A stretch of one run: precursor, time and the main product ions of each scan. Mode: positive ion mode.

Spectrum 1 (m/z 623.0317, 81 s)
{287.9467, 3},{289.9420, 6},{291.9366, 7},{309.9479, 3},{331.9542, 9},{351.9569, 9},{353.9539, 4},{393.9691, 17},{395.9668, 4},{413.9750, 14},{415.9734, 12},{455.9871, 17},{457.9822, 7},{475.9922, 21},{477.9884, 41},{478.9896, 4},{540.0052, 100},{541.0100, 11},{558.0148, 28},{623.0312, 96}

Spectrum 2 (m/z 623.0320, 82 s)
{217.0823, 5},{269.9346, 4},{287.9482, 4},{289.9426, 6},{329.9563, 5},{331.9528, 10},{351.9604, 9},{352.9456, 4},{393.9675, 20},{395.9673, 5},{411.9826, 5},{413.9756, 15},{415.9721, 11},{455.9887, 20},{457.9789, 4},{475.9941, 21},{476.9946, 4},{477.9898, 37},{478.9857, 5},{540.0060, 96},{541.0074, 11},{558.0162, 31},{559.0205, 5},{623.0332, 100}

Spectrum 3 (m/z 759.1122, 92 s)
{121.0648, 39},{138.0898, 6},{540.0041, 4},{622.0286, 100},{623.0354, 16}

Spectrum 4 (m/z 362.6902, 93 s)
{110.0705, 39},{112.0870, 42},{127.0878, 41},{129.0994, 45},{130.0514, 47},{142.0932, 28},{147.0764, 100},{151.0600, 51},{155.0835, 28},{157.0968, 59},{166.0563, 54},{168.0677, 32},{169.1086, 42},{171.0760, 39},{186.1321, 45},{187.0757, 31},{187.1006, 25},{197.1049, 62},{199.1086, 31},{209.1267, 42},{214.0498, 85},{214.1299, 98},{215.1308, 25},{226.1522, 79},{227.1027, 76},{228.1369, 26},{231.1237, 39},{235.1159, 38},{244.1270, 95},{249.0869, 35},{251.1496, 46},{256.1277, 31},{265.1213, 52},{268.1299, 38},{294.1577, 43},{300.1542, 53}

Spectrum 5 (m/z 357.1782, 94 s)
{110.0716, 77},{112.0845, 14},{115.0855, 10},{127.0860, 22},{129.1015, 35},{130.0878, 17},{136.0734, 14},{143.0782, 27},{147.1090, 15},{155.0808, 19},{156.0775, 15},{171.0767, 23},{175.1152, 22},{181.0948, 95},{182.0988, 13},{183.1484, 10},{187.1055, 79},{197.1068, 14},{208.0695, 12},{209.0905, 74},{210.0944, 11},{212.1408, 11},{225.0972, 13},{225.1671, 13},{226.1540, 10},{227.1124, 13},{229.1286, 10},{231.1230, 13},{235.1171, 11},{244.1267, 17},{244.1611, 24},{253.1658, 11},{286.1433, 16},{288.2018, 20},{310.1727, 14},{355.1917, 100}

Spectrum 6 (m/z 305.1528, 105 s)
{110.0706, 3},{115.0867, 4},{136.0747, 25},{138.0666, 4},{185.0938, 13},{201.1240, 7},{202.1200, 4},{203.1031, 9},{209.1027, 13},{227.1132, 100},{228.1158, 11},{244.1399, 74},{245.1425, 10}

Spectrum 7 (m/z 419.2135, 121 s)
{110.0722, 5},{112.0855, 5},{120.0822, 5},{127.0868, 13},{129.1015, 11},{143.0797, 6},{155.0813, 13},{169.1320, 5},{171.0766, 16},{175.1171, 7},{187.1081, 100},{188.1101, 4},{197.1031, 37},{198.1070, 6},{199.1072, 7},{203.1041, 5},{214.1290, 34},{215.1311, 7},{226.1240, 4},{228.1331, 11},{229.1360, 5},{240.1344, 5},{241.1297, 12},{244.1267, 8},{263.1072, 14},{268.1310, 11},{285.1559, 6},{294.1560, 4},{320.1242, 10},{327.1751, 7},{356.2025, 9},{357.1748, 9},{358.1823, 5},{384.1973, 44},{385.2010, 9},{398.1976, 7}

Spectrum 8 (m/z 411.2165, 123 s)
{110.0712, 15},{127.0847, 22},{129.1015, 52},{130.0856, 14},{136.0777, 11},{143.1164, 9},{147.1132, 19},{155.0820, 21},{156.0770, 15},{157.1003, 10},{169.0986, 12},{171.0747, 16},{173.1289, 18},{175.1181, 12},{185.0989, 13},{187.1077, 79},{197.1641, 27},{219.1334, 12},{226.1189, 10},{227.1126, 31},{228.1330, 13},{244.1298, 34},{244.1629, 14},{245.1267, 11},{254.1592, 11},{262.1472, 100},{263.1462, 18},{265.1134, 10},{268.1270, 16},{305.1605, 10},{311.1825, 25},{338.1776, 14},{368.2030, 12},{377.1662, 21},{409.2194, 82},{411.2187, 9}

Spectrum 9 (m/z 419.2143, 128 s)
{110.0712, 7},{115.0862, 4},{127.0858, 10},{129.1013, 11},{136.0741, 4},{143.0801, 5},{155.0816, 15},{166.0593, 3},{171.0760, 18},{172.1079, 4},{183.0762, 3},{187.1065, 100},{188.1099, 8},{189.0861, 7},{197.1025, 45},{198.1061, 6},{209.0952, 4},{214.1293, 28},{226.1295, 4},{228.1342, 11},{240.1357, 4},{241.1281, 17},{244.1300, 10},{268.1275, 8},{285.1548, 4},{317.1572, 4},{319.1418, 5},{326.1650, 5},{327.1797, 6},{356.2043, 9},{357.1758, 13},{384.1968, 51},{385.2013, 6},{396.1996, 4},{398.2019, 9},{410.2016, 3}

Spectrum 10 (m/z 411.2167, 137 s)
{127.0862, 13},{129.1019, 5},{136.0753, 4},{139.0852, 4},{143.0801, 5},{155.0813, 14},{171.0766, 5},{187.1069, 100},{188.1094, 10},{212.1038, 3},{219.1336, 12},{228.1349, 10},{233.1305, 18},{244.1274, 7},{268.1271, 4},{283.1859, 5},{294.1550, 6},{309.1605, 3},{311.1818, 22},{323.1812, 6},{340.2091, 8},{351.1780, 3},{357.1772, 8},{363.1765, 3},{366.6942, 3},{368.2026, 25},{380.2051, 5}

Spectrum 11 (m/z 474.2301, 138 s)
{102.0559, 16},{110.0686, 26},{112.0856, 18},{115.0884, 14},{120.0798, 17},{127.0863, 19},{129.1016, 34},{140.0801, 15},{143.0819, 35},{158.0975, 17},{159.0930, 21},{169.1040, 23},{171.0774, 53},{172.1105, 17},{173.0586, 19},{173.0926, 38},{175.1167, 45},{183.1466, 17},{185.1032, 14},{186.1287, 15},{187.1075, 20},{197.0989, 16},{199.1091, 20},{225.1685, 15},{227.1040, 20},{231.0950, 21},{241.0826, 21},{241.1290, 21},{244.1289, 34},{247.1204, 15},{258.1053, 16},{269.1206, 18},{287.1464, 38},{304.1719, 17},{455.2347, 24},{474.2299, 100}

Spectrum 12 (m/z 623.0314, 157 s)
{287.9467, 4},{289.9437, 5},{329.9587, 4},{331.9536, 12},{351.9576, 7},{352.9438, 4},{353.9545, 6},{373.9625, 4},{393.9691, 20},{395.9651, 4},{413.9774, 13},{415.9719, 14},{455.9863, 19},{457.9864, 5},{475.9914, 22},{477.9894, 41},{478.9886, 6},{540.0060, 98},{541.0074, 14},{558.0164, 30},{623.0319, 100}

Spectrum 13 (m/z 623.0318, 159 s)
{125.9918, 5},{204.9756, 4},{269.9363, 4},{276.1688, 6},{289.9428, 5},{291.9352, 4},{311.9456, 4},{331.9526, 11},{351.9595, 9},{353.9553, 6},{393.9709, 20},{395.9685, 4},{413.9758, 13},{415.9706, 12},{455.9864, 17},{457.9803, 7},{475.9932, 22},{477.9875, 37},{478.9893, 3},{540.0057, 96},{541.0056, 13},{558.0161, 30},{559.0261, 4},{623.0319, 100}

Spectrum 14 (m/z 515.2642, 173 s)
{110.0716, 31},{127.0873, 30},{129.1017, 15},{147.0736, 6},{147.1124, 10},{155.0813, 32},{171.0792, 8},{181.0955, 33},{186.1231, 12},{187.1040, 5},{203.0791, 24},{204.0819, 12},{217.1329, 11},{226.1523, 10},{228.1021, 5},{244.1276, 8},{244.1655, 59},{245.0945, 12},{248.1510, 7},{259.0929, 6},{266.1664, 5},{267.0763, 100},{268.0780, 57},{268.1280, 9},{269.0753, 38},{270.0818, 6},{302.1341, 25},{325.1492, 5},{359.1880, 9},{360.1917, 5},{377.1891, 7},{395.2005, 6},{396.1894, 15},{488.2882, 6},{513.2695, 15},{515.2605, 8}

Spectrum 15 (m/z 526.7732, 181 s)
{110.0710, 20},{116.0703, 8},{129.1018, 7},{136.0751, 4},{171.0756, 4},{178.1340, 4},{181.0954, 8},{185.0921, 3},{187.1071, 6},{203.1024, 100},{204.1041, 11},{223.1541, 30},{224.1599, 5},{239.1476, 3},{240.1314, 5},{242.1479, 4},{244.1635, 7},{245.1003, 4},{251.1492, 16},{279.1331, 9},{280.1369, 9},{341.2178, 18},{342.2203, 4},{361.1966, 17},{362.1970, 3},{368.1848, 3},{379.2074, 6},{412.2289, 3},{424.7155, 4},{501.2330, 4},{507.2973, 4}

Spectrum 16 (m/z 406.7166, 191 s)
{102.0571, 13},{110.0724, 15},{112.0892, 11},{120.0791, 32},{127.0876, 25},{129.1013, 58},{136.0739, 31},{143.1192, 13},{147.0765, 17},{155.0799, 14},{157.1046, 10},{169.0983, 16},{171.0737, 20},{175.1192, 16},{177.0997, 12},{187.0705, 13},{189.0848, 9},{197.1033, 9},{201.1207, 10},{203.1025, 100},{204.1081, 9},{212.1391, 14},{225.1705, 18},{226.1238, 12},{227.1014, 10},{244.1315, 19},{244.1631, 10},{245.1126, 37},{246.1146, 11},{246.1755, 8},{247.1121, 18},{294.1474, 9},{327.2122, 100},{328.2159, 22},{373.1729, 10},{404.2436, 10}

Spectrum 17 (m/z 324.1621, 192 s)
{110.0708, 8},{112.0870, 5},{120.0795, 6},{129.1016, 4},{136.0759, 4},{157.1077, 4},{175.1199, 4},{178.0886, 3},{183.1497, 10},{200.1511, 7},{210.0877, 7},{213.0863, 7},{227.1117, 4},{229.1533, 11},{231.1239, 6},{254.1266, 5},{255.1067, 5},{271.1512, 6},{272.1342, 100},{273.1382, 14}

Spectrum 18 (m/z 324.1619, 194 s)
{110.0713, 3},{112.0867, 4},{178.0892, 7},{183.1234, 4},{183.1477, 9},{200.1493, 11},{210.0894, 5},{213.0866, 8},{227.1127, 4},{229.1540, 8},{254.1232, 4},{255.1090, 6},{271.1504, 6},{272.1345, 100},{273.1371, 13}

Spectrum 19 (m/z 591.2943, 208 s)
{110.0713, 19},{129.1006, 4},{138.0667, 4},{148.0592, 5},{157.0968, 11},{178.1327, 5},{185.0916, 26},{187.1066, 4},{217.0822, 4},{223.1545, 42},{224.1588, 5},{235.0916, 28},{240.1346, 6},{251.1497, 27},{314.1333, 10},{332.1442, 100},{333.1480, 16},{361.1972, 15},{367.2012, 5},{376.1891, 9},{379.2091, 10},{411.7260, 9},{412.2285, 4},{424.7156, 22},{425.2175, 11},{425.7212, 8},{431.2119, 4},{460.2542, 6},{460.7540, 4},{474.2496, 6},{501.2311, 5},{507.3027, 5},{517.7695, 4},{582.2881, 7},{583.2755, 6},{591.2953, 51}

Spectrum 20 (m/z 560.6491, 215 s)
{129.1017, 16},{143.0810, 3},{155.0815, 4},{157.1332, 44},{158.1360, 5},{171.0759, 11},{185.1279, 10},{199.1073, 6},{203.1012, 5},{217.1175, 100},{218.1210, 11},{226.1541, 8},{231.0969, 5},{244.1312, 5},{256.1666, 4},{284.1601, 6},{373.2079, 14},{374.2104, 3},{451.3036, 3},{499.2744, 8},{499.6071, 8},{499.9414, 4},{535.2854, 3},{558.2713, 7}

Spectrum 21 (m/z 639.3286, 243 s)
{143.0813, 3},{155.0811, 5},{171.0756, 11},{173.0560, 4},{183.1488, 12},{211.1432, 5},{215.1378, 8},{217.1184, 13},{244.1285, 7},{258.1440, 10},{268.1277, 6},{286.1386, 7},{314.1702, 31},{315.1735, 5},{341.1819, 4},{353.2167, 12},{379.6551, 6},{381.2133, 8},{396.1331, 5},{410.2392, 3},{411.7272, 21},{412.2278, 10},{438.2342, 6},{440.2386, 6},{456.2134, 4},{484.7261, 4},{496.7616, 100},{497.2639, 57},{497.7646, 15},{498.2701, 4},{553.3073, 4},{555.2881, 19},{556.2927, 7},{612.3104, 40},{613.3123, 12},{639.3320, 10}

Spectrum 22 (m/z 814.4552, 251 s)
{147.0762, 5},{169.1329, 4},{180.1017, 5},{197.1275, 3},{216.1227, 4},{234.1335, 3},{244.1284, 100},{245.1315, 12},{263.1754, 5},{291.1695, 13},{293.1854, 12},{303.1687, 4},{311.1970, 3},{321.1800, 23},{322.1833, 4},{329.2061, 3},{339.1917, 5},{357.2017, 4},{388.2232, 5},{418.2335, 7},{440.2500, 34},{441.2530, 8},{487.2909, 19},{488.2941, 6},{489.3069, 3},{517.3021, 27},{518.3033, 9},{730.4123, 5},{742.4127, 5},{760.4228, 9},{761.4269, 4}

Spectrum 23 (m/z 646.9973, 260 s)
{120.0804, 11},{183.1485, 6},{195.1125, 9},{212.1387, 9},{213.0862, 8},{226.1184, 18},{229.1546, 17},{230.1132, 100},{231.1158, 10},{244.1288, 7},{256.1434, 11},{266.1238, 14},{278.1498, 7},{284.1373, 11},{296.1613, 6},{323.1704, 16},{331.1604, 21},{363.1765, 9},{395.2283, 9},{399.1667, 8},{405.7206, 7},{419.7219, 11},{428.2130, 60},{429.2157, 14},{468.2451, 14},{526.2671, 7},{558.2919, 8},{567.2991, 7},{581.3268, 6},{607.8248, 9},{608.3279, 6},{616.8300, 10},{617.3336, 10},{628.2931, 9},{644.3040, 22},{645.3111, 11}

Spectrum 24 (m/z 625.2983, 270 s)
{120.0806, 46},{157.0972, 20},{165.1024, 34},{166.0865, 8},{171.0772, 5},{171.1129, 7},{183.1492, 10},{185.0918, 44},{186.0928, 9},{197.1272, 6},{198.1247, 7},{211.1440, 7},{212.1030, 8},{217.1329, 6},{226.1186, 22},{229.1543, 28},{230.1130, 6},{242.0802, 9},{242.1503, 5},{243.1339, 5},{244.1292, 9},{253.1180, 37},{259.1067, 11},{260.1603, 5},{276.1339, 21},{299.1722, 5},{326.2058, 6},{332.1614, 5},{350.1706, 100},{351.1736, 20},{357.2126, 36},{358.2155, 6},{440.2502, 5},{540.0037, 5},{622.0294, 32},{623.0329, 12}

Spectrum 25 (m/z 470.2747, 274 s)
{127.0862, 8},{155.0811, 14},{183.1490, 6},{217.1334, 3},{226.1542, 3},{229.1540, 100},{230.1570, 13},{240.1582, 3},{254.1522, 4},{313.6926, 3},{342.2034, 14},{342.7048, 5},{356.1987, 3},{382.2558, 4},{390.7294, 5},{393.2247, 5},{404.7265, 3},{410.2501, 14},{411.2543, 3},{427.2767, 4},{439.2766, 4},{467.2726, 8}

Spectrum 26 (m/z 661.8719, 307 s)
{229.1549, 4},{245.1124, 100},{246.1151, 12},{296.1950, 3},{298.1754, 6},{342.1802, 5},{345.7125, 3},{355.1602, 4},{397.2432, 13},{455.2638, 7},{472.2910, 3},{496.3116, 15},{497.3139, 4},{583.3231, 18},{584.3257, 7},{593.3657, 3}

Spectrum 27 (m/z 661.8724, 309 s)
{120.0801, 5},{155.0817, 7},{183.1487, 10},{197.1286, 4},{201.1243, 5},{211.1441, 8},{217.1333, 4},{227.1030, 4},{229.1542, 43},{230.1132, 15},{230.1586, 7},{244.1291, 14},{245.1127, 100},{246.1166, 12},{263.1371, 7},{286.1737, 11},{296.1976, 4},{298.1724, 6},{299.1321, 5},{317.1451, 5},{320.1598, 26},{326.2054, 5},{342.1812, 7},{344.1788, 5},{383.2273, 36},{384.2281, 9},{397.2440, 13},{412.2184, 5},{430.2288, 5},{455.2649, 7},{496.3106, 16},{497.3155, 5},{529.3009, 5},{583.3209, 15},{584.3287, 7},{627.3504, 6}

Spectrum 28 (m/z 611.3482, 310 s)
{120.0805, 4},{148.0597, 3},{169.1334, 7},{197.1279, 14},{209.0923, 4},{227.1018, 3},{229.1541, 8},{242.1495, 3},{245.1129, 100},{246.1155, 12},{295.1871, 3},{296.1960, 19},{297.1983, 3},{342.1797, 11},{355.1610, 5},{367.2705, 4},{395.2641, 10},{427.2702, 5},{455.2650, 11},{456.2689, 3},{472.2903, 5},{486.2696, 3},{492.3182, 6},{555.3293, 4},{583.3232, 21},{584.3257, 7}

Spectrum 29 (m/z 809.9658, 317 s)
{263.1380, 13},{360.1905, 100},{361.1940, 21},{362.1967, 3},{459.2596, 4},{638.3511, 4}

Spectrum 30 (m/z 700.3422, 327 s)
{167.0812, 5},{183.1483, 4},{184.1081, 3},{199.0717, 3},{212.1025, 22},{213.1060, 3},{229.1538, 100},{230.1573, 14},{243.0968, 15},{309.1441, 4},{314.1345, 17},{343.1959, 5},{344.1804, 4},{411.1857, 3},{440.2490, 34},{441.2512, 9},{480.2088, 5},{498.2154, 5},{516.2072, 4},{534.2196, 20},{535.2219, 5},{583.3213, 3},{627.2761, 6},{647.3022, 6}

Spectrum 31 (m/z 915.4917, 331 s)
{155.0813, 3},{204.0860, 4},{217.1329, 8},{229.1540, 30},{230.1562, 3},{245.1153, 18},{261.1594, 17},{274.0912, 7},{286.1748, 11},{289.1536, 37},{290.1568, 7},{342.1794, 3},{344.1799, 4},{383.2277, 100},{384.2309, 21},{386.2065, 13},{387.2081, 4},{399.2020, 8},{400.2023, 3},{505.2801, 3},{530.2968, 3},{533.2751, 10},{583.3237, 7},{627.3496, 28},{628.3508, 11},{915.4976, 8}

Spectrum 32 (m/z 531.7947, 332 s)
{112.1122, 4},{116.0731, 3},{120.0805, 4},{130.0653, 8},{169.1332, 16},{183.1116, 19},{183.1482, 5},{187.1065, 4},{195.1107, 5},{197.1278, 12},{211.1438, 5},{215.1382, 100},{216.1411, 11},{229.1533, 43},{230.1140, 4},{230.1572, 5},{231.1120, 5},{244.1288, 4},{272.1599, 19},{275.1761, 14},{279.1324, 3},{284.1258, 4},{286.1536, 6},{294.1811, 3},{303.1690, 3},{308.1955, 9},{312.1883, 5},{316.1868, 5},{356.1602, 5},{391.2347, 6},{409.2433, 12},{426.2722, 5},{440.2480, 4},{519.2914, 5}

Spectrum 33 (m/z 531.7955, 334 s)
{112.1129, 3},{126.0909, 3},{155.0811, 3},{162.0918, 4},{169.1339, 7},{183.1129, 14},{183.1480, 7},{195.1133, 5},{211.1448, 6},{215.1383, 100},{216.1408, 12},{229.1536, 47},{230.1136, 6},{230.1565, 8},{272.1587, 7},{275.1745, 16},{294.1811, 3},{308.1609, 3},{308.1958, 11},{312.1935, 3},{316.1870, 4},{391.2352, 7},{409.2448, 9},{426.2663, 5},{440.2534, 4},{493.2792, 3},{519.2899, 3}

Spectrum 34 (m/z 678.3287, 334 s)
{157.0967, 3},{167.0802, 7},{183.1494, 4},{184.1085, 3},{185.0919, 6},{199.0708, 21},{212.1023, 17},{229.1536, 100},{230.1122, 3},{230.1563, 12},{242.1131, 4},{244.1294, 16},{245.1299, 11},{246.1323, 4},{270.1072, 12},{309.1434, 4},{314.1488, 6},{341.1830, 3},{343.1965, 4},{367.1630, 3},{419.1927, 3},{436.1819, 5},{440.2494, 23},{441.2534, 5},{516.2094, 7},{534.2207, 23},{535.2224, 6},{583.2518, 4},{619.3090, 4},{629.2917, 3},{647.3037, 14},{648.3068, 5}

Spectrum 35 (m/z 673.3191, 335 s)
{147.0761, 16},{227.1024, 7},{244.1285, 100},{245.1311, 12},{267.1331, 27},{268.1359, 4},{670.4072, 4}

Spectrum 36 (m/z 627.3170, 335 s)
{104.0540, 17},{130.0661, 10},{155.0806, 5},{169.1331, 9},{171.1118, 6},{172.1137, 8},{175.1088, 6},{181.0965, 21},{183.1491, 12},{197.1259, 6},{209.0909, 33},{211.1427, 10},{213.0865, 5},{215.1362, 9},{217.1362, 69},{218.1380, 8},{226.1195, 8},{227.0977, 5},{229.1539, 31},{230.1154, 8},{230.1587, 7},{244.1271, 14},{245.1262, 15},{264.1366, 5},{273.1417, 5},{288.1869, 9},{302.1544, 6},{340.1314, 100},{341.1357, 22},{342.1372, 5},{425.2207, 33},{426.2229, 6},{453.2119, 12},{510.2414, 11},{624.0316, 8},{625.3773, 64}

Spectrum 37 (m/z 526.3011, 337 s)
{133.0854, 6},{155.0813, 10},{158.0840, 10},{171.0916, 29},{177.1127, 8},{181.0957, 18},{183.1501, 7},{187.1067, 19},{197.1617, 7},{199.0862, 7},{211.1432, 6},{215.1385, 85},{216.1423, 9},{217.1351, 8},{227.1533, 45},{228.1562, 9},{229.1535, 100},{230.1575, 15},{245.1107, 22},{250.1541, 6},{255.1377, 7},{267.1381, 22},{268.1423, 10},{272.1590, 7},{284.1728, 23},{295.1422, 6},{300.1896, 6},{312.1692, 56},{313.1714, 15},{342.1794, 10},{395.2271, 63},{396.2315, 14},{413.2175, 37},{414.2188, 8},{522.2993, 12},{526.3019, 25}

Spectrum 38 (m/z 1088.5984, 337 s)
{133.0846, 8},{169.1328, 8},{203.1002, 6},{227.1005, 10},{229.1534, 17},{230.1128, 9},{244.1280, 98},{245.1167, 17},{263.1354, 6},{296.1979, 6},{310.2124, 6},{316.1259, 9},{326.2092, 8},{338.1317, 6},{344.1797, 41},{345.1822, 8},{360.1918, 7},{383.2219, 7},{437.2003, 23},{440.2482, 100},{441.2513, 21},{488.2465, 9},{507.2574, 8},{508.2714, 11},{536.2703, 58},{537.2744, 20},{553.3331, 18},{554.3417, 6},{583.3219, 28},{584.3235, 14},{649.3530, 50},{650.3575, 18},{828.4319, 14},{845.4759, 11},{846.4791, 8},{926.4910, 13}

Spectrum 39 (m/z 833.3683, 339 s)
{136.0749, 11},{163.0708, 3},{185.0921, 9},{197.1286, 5},{211.1442, 3},{215.1376, 3},{225.1228, 7},{229.1544, 14},{242.1128, 3},{244.1273, 5},{245.1138, 4},{260.1231, 100},{261.1263, 13},{326.2064, 9},{340.1492, 32},{341.1514, 5},{383.1923, 18},{384.1949, 4},{411.1859, 45},{412.1900, 10},{423.1847, 6},{546.2565, 5},{574.2502, 8},{575.2496, 3}

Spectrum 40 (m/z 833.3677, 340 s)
{136.0755, 10},{183.1487, 5},{185.0917, 11},{197.1276, 5},{211.1421, 4},{215.1365, 8},{225.1224, 7},{226.1207, 3},{229.1544, 25},{230.1136, 4},{230.1578, 4},{242.1128, 3},{244.1279, 12},{245.1152, 5},{260.1232, 100},{261.1259, 13},{263.1368, 5},{326.2068, 24},{327.2116, 4},{340.1489, 30},{341.1514, 5},{344.1812, 4},{360.1920, 5},{383.1936, 17},{396.1845, 4},{411.1867, 53},{412.1888, 10},{423.1869, 7},{527.2791, 4},{546.2616, 5},{574.2509, 9}

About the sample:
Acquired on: maXis
Medium: BHI liquid medium
Method: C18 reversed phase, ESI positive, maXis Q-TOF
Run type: medium control
Project: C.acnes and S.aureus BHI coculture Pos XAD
